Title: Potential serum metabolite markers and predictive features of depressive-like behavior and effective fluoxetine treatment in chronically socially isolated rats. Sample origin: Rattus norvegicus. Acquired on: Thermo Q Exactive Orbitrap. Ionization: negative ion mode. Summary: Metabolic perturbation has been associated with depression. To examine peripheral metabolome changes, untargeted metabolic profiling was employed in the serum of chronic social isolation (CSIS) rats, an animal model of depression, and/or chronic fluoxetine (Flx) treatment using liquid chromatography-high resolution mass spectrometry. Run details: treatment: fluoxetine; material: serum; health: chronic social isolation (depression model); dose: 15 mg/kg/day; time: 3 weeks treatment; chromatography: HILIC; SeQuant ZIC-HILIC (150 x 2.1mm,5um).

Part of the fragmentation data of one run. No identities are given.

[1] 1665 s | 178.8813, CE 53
{"mz": [57.9756, 91.9770, 176.0737, 178.8833],
 "ab": [999, 446, 424, 491]}

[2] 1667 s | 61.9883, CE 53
{"mz": [61.9883],
 "ab": [999]}

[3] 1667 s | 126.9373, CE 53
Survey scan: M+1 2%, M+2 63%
{"mz": [55.7691, 62.2188, 73.6111, 80.2278, 82.9466, 102.9478, 118.3052],
 "ab": [622, 681, 592, 539, 999, 569, 566]}

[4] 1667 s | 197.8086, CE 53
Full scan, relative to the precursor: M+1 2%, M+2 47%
{"mz": [117.0951, 160.8432, 162.8405, 197.8093],
 "ab": [133, 414, 999, 665]}

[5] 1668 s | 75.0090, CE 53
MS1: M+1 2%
{"mz": [54.8881, 55.5994, 59.5997, 75.0090],
 "ab": [170, 147, 180, 999]}

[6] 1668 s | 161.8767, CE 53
{"mz": [51.5206, 54.6411, 55.6537, 56.8513, 57.4449, 59.7533, 72.9744, 143.8666, 151.0209],
 "ab": [356, 390, 418, 394, 376, 369, 441, 999, 470]}

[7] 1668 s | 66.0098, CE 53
{"mz": [62.2895, 66.0097],
 "ab": [64, 999]}

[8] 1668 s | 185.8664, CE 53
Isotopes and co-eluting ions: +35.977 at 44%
{"mz": [53.3289, 55.7660, 57.3844, 61.9883, 73.8483, 112.6496, 152.7336, 160.9684],
 "ab": [643, 677, 673, 896, 708, 913, 932, 999]}

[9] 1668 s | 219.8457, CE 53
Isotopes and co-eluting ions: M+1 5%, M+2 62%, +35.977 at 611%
{"mz": [88.9981, 107.1397, 125.0749, 132.1000, 143.9874, 164.8275, 184.8781, 202.8880, 219.8462],
 "ab": [398, 334, 373, 321, 320, 334, 632, 895, 999]}

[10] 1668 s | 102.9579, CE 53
{"mz": [57.2131, 59.0136, 63.4644, 82.7002, 83.5077, 87.9925],
 "ab": [629, 999, 581, 667, 681, 771]}

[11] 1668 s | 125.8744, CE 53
{"mz": [51.6435, 53.3114, 54.9258, 57.2951, 63.9389, 73.7431, 84.5747, 118.6095],
 "ab": [798, 711, 838, 731, 758, 999, 829, 877]}

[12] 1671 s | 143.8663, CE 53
{"mz": [83.8303, 91.1236, 102.7399, 116.1519, 117.6050, 143.8666],
 "ab": [634, 537, 477, 446, 481, 999]}

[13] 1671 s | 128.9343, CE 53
{"mz": [59.2148, 84.9437],
 "ab": [642, 999]}

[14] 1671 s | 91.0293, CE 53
{"mz": [52.9175, 59.8884, 61.8940, 65.9939, 76.0286, 76.8973, 76.9453, 84.9453, 87.9865, 91.0293],
 "ab": [583, 607, 582, 594, 575, 647, 656, 631, 719, 999]}

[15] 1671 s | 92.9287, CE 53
{"mz": [63.9471, 64.0071, 65.0145, 71.9772, 73.9670, 85.0607],
 "ab": [457, 463, 999, 471, 488, 415]}

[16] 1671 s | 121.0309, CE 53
{"mz": [50.9178, 54.8979, 116.1055, 121.0310],
 "ab": [264, 277, 347, 999]}

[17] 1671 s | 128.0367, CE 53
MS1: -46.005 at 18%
{"mz": [51.4401, 57.6665, 74.7679, 84.4512],
 "ab": [778, 838, 962, 999]}

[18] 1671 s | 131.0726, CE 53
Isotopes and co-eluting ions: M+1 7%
{"mz": [85.0665, 92.2795, 127.9211],
 "ab": [999, 731, 838]}

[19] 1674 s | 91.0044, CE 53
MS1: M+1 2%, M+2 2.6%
{"mz": [65.8472],
 "ab": [999]}

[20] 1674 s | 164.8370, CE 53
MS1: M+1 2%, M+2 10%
{"mz": [78.2465, 78.7980, 81.3759, 87.4264, 164.8369],
 "ab": [127, 125, 125, 141, 999]}

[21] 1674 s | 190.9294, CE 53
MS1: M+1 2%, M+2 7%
{"mz": [57.1212, 62.9626, 93.7280, 99.3468, 185.8940],
 "ab": [814, 834, 999, 970, 901]}

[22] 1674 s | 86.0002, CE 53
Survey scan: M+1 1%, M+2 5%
{"mz": [64.9774, 77.2243, 86.0003],
 "ab": [287, 293, 999]}

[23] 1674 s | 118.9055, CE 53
{"mz": [57.0976, 73.3611, 78.8266, 84.3668, 88.4013, 88.6234],
 "ab": [825, 849, 919, 999, 833, 862]}

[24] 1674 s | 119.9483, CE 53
{"mz": [53.5041, 61.9883, 68.3112, 73.4049, 105.6541, 106.5709, 111.1899, 111.1980],
 "ab": [57, 999, 58, 56, 64, 63, 75, 60]}

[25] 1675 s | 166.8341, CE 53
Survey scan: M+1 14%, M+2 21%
{"mz": [53.3516, 61.3390, 73.9555, 77.6855, 80.2373, 146.9018, 166.8347],
 "ab": [649, 609, 719, 628, 712, 780, 999]}

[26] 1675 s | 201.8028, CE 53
{"mz": [60.6245, 67.2945, 75.7164, 79.4690, 79.4766, 84.8957, 103.1775, 118.3893, 149.1271, 166.3131],
 "ab": [821, 705, 699, 707, 795, 788, 818, 999, 853, 872]}

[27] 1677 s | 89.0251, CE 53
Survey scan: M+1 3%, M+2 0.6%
{"mz": [71.0140, 87.0094, 89.0251],
 "ab": [37, 26, 999]}

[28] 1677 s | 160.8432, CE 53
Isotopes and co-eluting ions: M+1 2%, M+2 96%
{"mz": [52.6374, 53.0917, 53.3106, 133.1257, 160.8433],
 "ab": [39, 32, 35, 41, 999]}

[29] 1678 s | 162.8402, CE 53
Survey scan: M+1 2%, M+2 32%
{"mz": [51.9669, 61.5171, 64.6835, 68.7135, 75.0538, 77.3294, 91.6750, 139.7241, 162.8403],
 "ab": [32, 36, 33, 31, 42, 32, 40, 38, 999]}

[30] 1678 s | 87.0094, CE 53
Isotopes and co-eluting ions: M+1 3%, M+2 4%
{"mz": [61.2235, 75.5166, 87.0096],
 "ab": [355, 399, 999]}

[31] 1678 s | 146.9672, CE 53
{"mz": [53.5563, 61.9883, 64.0394, 91.9761, 95.1598, 116.6784],
 "ab": [34, 999, 46, 45, 50, 48]}

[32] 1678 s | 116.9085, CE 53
{"mz": [73.0296, 91.0198, 99.9267],
 "ab": [185, 151, 999]}

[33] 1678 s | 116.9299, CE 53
{"mz": [51.1174, 56.8886, 60.5849, 73.0297, 96.3868, 99.9267, 104.5733, 108.4044, 110.4464, 116.9302],
 "ab": [189, 164, 187, 201, 182, 955, 215, 211, 184, 999]}

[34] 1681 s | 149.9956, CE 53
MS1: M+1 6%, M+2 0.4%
{"mz": [63.1202, 67.3392, 149.9957],
 "ab": [596, 590, 999]}

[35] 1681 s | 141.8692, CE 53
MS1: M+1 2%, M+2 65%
{"mz": [73.6675, 83.2710, 87.5308, 95.9116, 128.9531, 133.1973, 141.8697],
 "ab": [804, 694, 857, 931, 875, 885, 999]}

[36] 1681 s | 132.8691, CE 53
{"mz": [60.0197, 62.1679, 91.3714, 132.8692],
 "ab": [145, 162, 175, 999]}

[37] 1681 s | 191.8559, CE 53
{"mz": [53.0524, 61.9883, 145.8636, 163.8743, 191.8574],
 "ab": [349, 955, 999, 564, 412]}

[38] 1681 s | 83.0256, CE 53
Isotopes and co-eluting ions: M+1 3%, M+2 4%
{"mz": [52.1653, 53.2157, 67.9076, 76.2419, 83.0254],
 "ab": [270, 279, 330, 326, 999]}

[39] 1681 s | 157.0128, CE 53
{"mz": [83.1134, 89.0253, 96.9486, 103.8504],
 "ab": [304, 999, 338, 307]}

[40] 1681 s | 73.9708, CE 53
{"mz": [50.1075, 53.0717, 54.3884],
 "ab": [875, 999, 889]}

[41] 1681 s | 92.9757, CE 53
{"mz": [65.0145, 79.4853, 80.8418, 89.8073],
 "ab": [999, 553, 519, 614]}

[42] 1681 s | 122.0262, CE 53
{"mz": [59.0646, 61.9883, 92.8219, 104.2027],
 "ab": [147, 999, 189, 193]}

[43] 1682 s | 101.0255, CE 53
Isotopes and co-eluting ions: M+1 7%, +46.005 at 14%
{"mz": [60.3798, 73.0247, 73.6134, 80.6346, 94.3690],
 "ab": [890, 997, 819, 999, 894]}

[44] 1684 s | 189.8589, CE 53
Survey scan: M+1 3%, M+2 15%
{"mz": [61.9882, 69.9685, 124.9188, 143.8664, 161.8770, 189.8597],
 "ab": [999, 81, 81, 932, 662, 146]}

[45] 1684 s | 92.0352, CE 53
{"mz": [63.6552, 66.0151, 92.0353],
 "ab": [108, 99, 999]}

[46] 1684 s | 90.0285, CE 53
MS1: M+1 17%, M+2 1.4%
{"mz": [53.8454, 59.6877, 64.4447, 65.3036, 90.0286],
 "ab": [89, 92, 102, 89, 999]}

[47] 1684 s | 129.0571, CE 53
{"mz": [52.2949, 53.1492, 64.8054, 64.9021, 84.9436, 103.3653],
 "ab": [376, 354, 357, 315, 999, 370]}

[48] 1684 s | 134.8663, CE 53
{"mz": [55.4505, 79.7635, 96.4059, 96.5777, 122.8656, 134.8664],
 "ab": [157, 126, 132, 153, 159, 999]}

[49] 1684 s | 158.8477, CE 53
{"mz": [50.1034, 61.1895, 63.0628, 68.3714, 121.1822, 121.6681, 158.8480],
 "ab": [628, 787, 725, 837, 999, 867, 855]}

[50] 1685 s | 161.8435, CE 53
{"mz": [73.2638, 75.1346, 82.3511, 92.6297, 127.8291, 143.8663],
 "ab": [351, 329, 330, 430, 350, 999]}

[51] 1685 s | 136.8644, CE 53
{"mz": [54.2812, 65.0700, 84.2334, 93.0354, 113.7522, 126.4989, 136.8642],
 "ab": [351, 431, 413, 999, 371, 450, 670]}

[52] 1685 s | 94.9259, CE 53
{"mz": [53.0927, 74.1779, 79.9259, 85.7458],
 "ab": [838, 839, 871, 999]}

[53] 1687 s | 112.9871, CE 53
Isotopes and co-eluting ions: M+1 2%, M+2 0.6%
{"mz": [59.4658, 64.6843, 68.9957, 92.7595, 100.1936],
 "ab": [51, 54, 999, 80, 60]}

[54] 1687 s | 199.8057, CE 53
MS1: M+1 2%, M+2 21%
{"mz": [91.9756, 162.8404, 164.8374, 176.2170, 199.8053],
 "ab": [288, 745, 999, 194, 548]}

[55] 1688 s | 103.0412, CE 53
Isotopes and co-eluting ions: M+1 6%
{"mz": [51.4232, 63.0279, 65.9121, 78.4585, 103.0412],
 "ab": [816, 955, 876, 943, 999]}

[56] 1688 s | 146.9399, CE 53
{"mz": [60.0812, 61.9883, 67.8878, 89.0247],
 "ab": [28, 999, 34, 39]}

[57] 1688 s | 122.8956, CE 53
{"mz": [57.5450, 62.2843, 63.8666, 80.3572, 110.2143],
 "ab": [773, 784, 900, 909, 999]}

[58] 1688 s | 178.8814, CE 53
{"mz": [54.8351, 57.9755, 62.4197, 122.8947, 139.7644, 178.8826],
 "ab": [210, 999, 238, 298, 314, 357]}

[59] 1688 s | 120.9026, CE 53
{"mz": [58.8316, 95.6693, 96.6232],
 "ab": [902, 883, 999]}

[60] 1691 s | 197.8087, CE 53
{"mz": [59.9704, 60.0272, 98.9424, 128.9971, 143.0761, 160.8431, 162.8403, 163.0143, 188.0514, 197.8084],
 "ab": [43, 47, 49, 61, 47, 317, 999, 52, 53, 469]}

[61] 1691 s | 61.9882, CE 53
{"mz": [61.9884],
 "ab": [999]}

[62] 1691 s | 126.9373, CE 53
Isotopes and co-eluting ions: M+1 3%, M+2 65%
{"mz": [63.6214, 70.7461, 76.3013, 82.9465, 86.8445, 91.0682, 105.2652],
 "ab": [412, 390, 433, 999, 492, 380, 464]}

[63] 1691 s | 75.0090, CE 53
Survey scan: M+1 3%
{"mz": [51.7896, 53.1014, 53.1302, 54.6594, 58.5310, 75.0091],
 "ab": [149, 147, 161, 151, 148, 999]}

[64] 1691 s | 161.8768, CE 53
{"mz": [64.8432, 127.9196, 143.8671, 161.8782],
 "ab": [671, 526, 999, 780]}

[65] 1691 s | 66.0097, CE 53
{"mz": [50.6553, 66.0098],
 "ab": [51, 999]}

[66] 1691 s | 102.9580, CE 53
{"mz": [51.8915, 54.8890, 55.8243, 55.8278, 57.0343, 59.0136, 59.1644],
 "ab": [480, 452, 420, 453, 751, 999, 451]}

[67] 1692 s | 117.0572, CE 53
{"mz": [73.0297, 99.0229, 99.9269],
 "ab": [224, 198, 999]}

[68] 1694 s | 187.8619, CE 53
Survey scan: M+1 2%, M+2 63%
{"mz": [61.9883, 79.8968, 91.9741, 118.9881, 141.8690, 159.8798, 169.1521],
 "ab": [999, 72, 85, 92, 775, 363, 81]}

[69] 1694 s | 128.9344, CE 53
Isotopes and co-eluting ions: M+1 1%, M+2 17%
{"mz": [51.2842, 52.5907, 53.3158, 83.0602, 84.9439, 109.5197],
 "ab": [742, 762, 828, 965, 999, 989]}

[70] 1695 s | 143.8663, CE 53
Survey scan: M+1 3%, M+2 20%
{"mz": [61.1318, 61.9458, 73.4374, 73.8194, 75.3744, 81.2716, 81.3500, 82.7644, 138.6825],
 "ab": [690, 747, 808, 773, 822, 833, 999, 813, 949]}

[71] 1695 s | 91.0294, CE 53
{"mz": [53.1658, 63.6798, 65.0855, 66.7999, 89.4135],
 "ab": [785, 769, 842, 829, 999]}

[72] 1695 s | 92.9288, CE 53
{"mz": [65.0144, 72.0756, 77.8983, 92.9288],
 "ab": [999, 447, 393, 456]}

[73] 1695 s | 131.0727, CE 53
{"mz": [68.7162, 75.3879, 112.7153, 118.5559],
 "ab": [825, 871, 951, 999]}

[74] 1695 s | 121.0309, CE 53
{"mz": [97.1071, 107.1519, 119.0657, 121.0311],
 "ab": [268, 305, 376, 999]}

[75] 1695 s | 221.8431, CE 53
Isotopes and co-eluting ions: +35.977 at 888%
{"mz": [76.9300, 82.7803, 87.1747, 88.7478, 123.8074, 135.5986, 189.7689, 204.8854, 221.8436],
 "ab": [601, 611, 686, 621, 648, 739, 733, 709, 999]}

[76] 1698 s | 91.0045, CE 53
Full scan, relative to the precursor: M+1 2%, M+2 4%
{"mz": [51.8559, 60.9125, 73.3988, 74.3260, 75.6852, 82.1841, 84.5698],
 "ab": [801, 832, 823, 964, 916, 964, 999]}

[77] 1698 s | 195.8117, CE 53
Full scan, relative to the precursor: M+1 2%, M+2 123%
{"mz": [74.0404, 85.8715, 160.8433, 195.8117],
 "ab": [47, 41, 999, 257]}

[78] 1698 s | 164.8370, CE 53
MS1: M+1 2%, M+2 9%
{"mz": [60.6082, 74.6618, 78.3587, 143.6457, 151.6545, 158.3571, 164.8371],
 "ab": [165, 179, 157, 160, 189, 173, 999]}

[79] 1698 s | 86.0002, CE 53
{"mz": [51.0725, 68.2812, 86.0002],
 "ab": [203, 250, 999]}

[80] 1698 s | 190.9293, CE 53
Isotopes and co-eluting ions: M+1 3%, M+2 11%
{"mz": [57.2385, 63.3285, 71.9616, 79.1269, 139.1930, 170.0274],
 "ab": [945, 722, 899, 999, 877, 874]}

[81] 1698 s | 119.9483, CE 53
{"mz": [53.9952, 61.9883, 64.0416, 65.0049, 67.9387, 69.9829, 73.8878, 85.0860, 100.1078, 111.9483],
 "ab": [67, 999, 70, 79, 86, 67, 76, 69, 82, 90]}

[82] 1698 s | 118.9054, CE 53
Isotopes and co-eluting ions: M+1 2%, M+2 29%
{"mz": [52.4170, 56.1315, 67.1075, 80.3404],
 "ab": [999, 892, 895, 836]}

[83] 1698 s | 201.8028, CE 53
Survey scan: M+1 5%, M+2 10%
{"mz": [57.2369, 62.1546, 66.5855, 74.2259, 77.7561, 113.3369, 164.8375],
 "ab": [416, 480, 535, 488, 477, 453, 999]}

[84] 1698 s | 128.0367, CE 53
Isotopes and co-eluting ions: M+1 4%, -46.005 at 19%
{"mz": [55.5427, 119.8887],
 "ab": [867, 999]}

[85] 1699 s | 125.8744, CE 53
{"mz": [57.2661, 90.4802, 90.6044, 118.8591],
 "ab": [896, 999, 959, 921]}

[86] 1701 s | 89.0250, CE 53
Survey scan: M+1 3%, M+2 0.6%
{"mz": [71.0140, 80.1015, 87.0094, 89.0251],
 "ab": [28, 5, 29, 999]}

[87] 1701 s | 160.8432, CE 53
{"mz": [64.0436, 78.3068, 87.1419, 116.6506, 140.5706, 148.0200, 148.3511, 160.8435],
 "ab": [54, 45, 56, 50, 59, 60, 54, 999]}

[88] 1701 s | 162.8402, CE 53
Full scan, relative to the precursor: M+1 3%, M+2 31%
{"mz": [65.7480, 68.7417, 97.1381, 118.4296, 137.6826, 162.8403],
 "ab": [43, 37, 54, 39, 55, 999]}

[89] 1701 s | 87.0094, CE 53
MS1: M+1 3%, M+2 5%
{"mz": [66.3590, 68.7894, 78.8210, 79.3705, 87.0095],
 "ab": [661, 503, 579, 497, 999]}

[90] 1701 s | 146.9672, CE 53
{"mz": [61.9883, 89.0255, 91.9769, 117.8404],
 "ab": [999, 65, 44, 40]}

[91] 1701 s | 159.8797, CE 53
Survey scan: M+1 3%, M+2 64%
{"mz": [57.9755, 64.0923, 70.0109, 99.8685, 141.8695, 152.1405, 159.8806],
 "ab": [536, 361, 311, 354, 999, 443, 657]}

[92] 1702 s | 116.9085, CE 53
{"mz": [51.5606, 57.2624, 73.1854, 77.6381, 89.5027, 94.2996, 99.9268, 102.5872, 106.6921],
 "ab": [168, 241, 233, 221, 250, 212, 999, 219, 267]}

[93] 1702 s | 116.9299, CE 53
{"mz": [85.8944, 99.9269, 116.9300],
 "ab": [216, 999, 989]}

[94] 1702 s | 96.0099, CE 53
{"mz": [54.6744, 66.4194, 68.0144, 91.4901],
 "ab": [346, 360, 999, 397]}

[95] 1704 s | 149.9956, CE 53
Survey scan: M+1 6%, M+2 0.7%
{"mz": [54.9661, 63.0879, 80.0235, 118.9483],
 "ab": [745, 744, 710, 999]}

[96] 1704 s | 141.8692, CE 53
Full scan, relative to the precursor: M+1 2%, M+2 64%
{"mz": [66.1975, 72.9655, 76.2220, 76.8398, 78.3467, 118.8735, 132.7794],
 "ab": [934, 921, 925, 892, 999, 872, 944]}

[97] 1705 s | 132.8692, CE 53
{"mz": [51.9092, 53.4352, 58.0768, 67.3033, 71.6531, 111.5827, 132.8694],
 "ab": [163, 136, 157, 154, 204, 151, 999]}

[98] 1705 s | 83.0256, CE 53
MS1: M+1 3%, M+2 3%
{"mz": [51.6200, 60.1735, 60.9579, 74.6021, 83.0257],
 "ab": [231, 240, 264, 253, 999]}

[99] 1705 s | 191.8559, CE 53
{"mz": [61.9884, 145.8637, 155.1579, 163.8728],
 "ab": [999, 659, 539, 564]}

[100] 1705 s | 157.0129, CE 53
{"mz": [55.9899, 62.2028, 73.2104, 89.0252],
 "ab": [402, 392, 504, 999]}
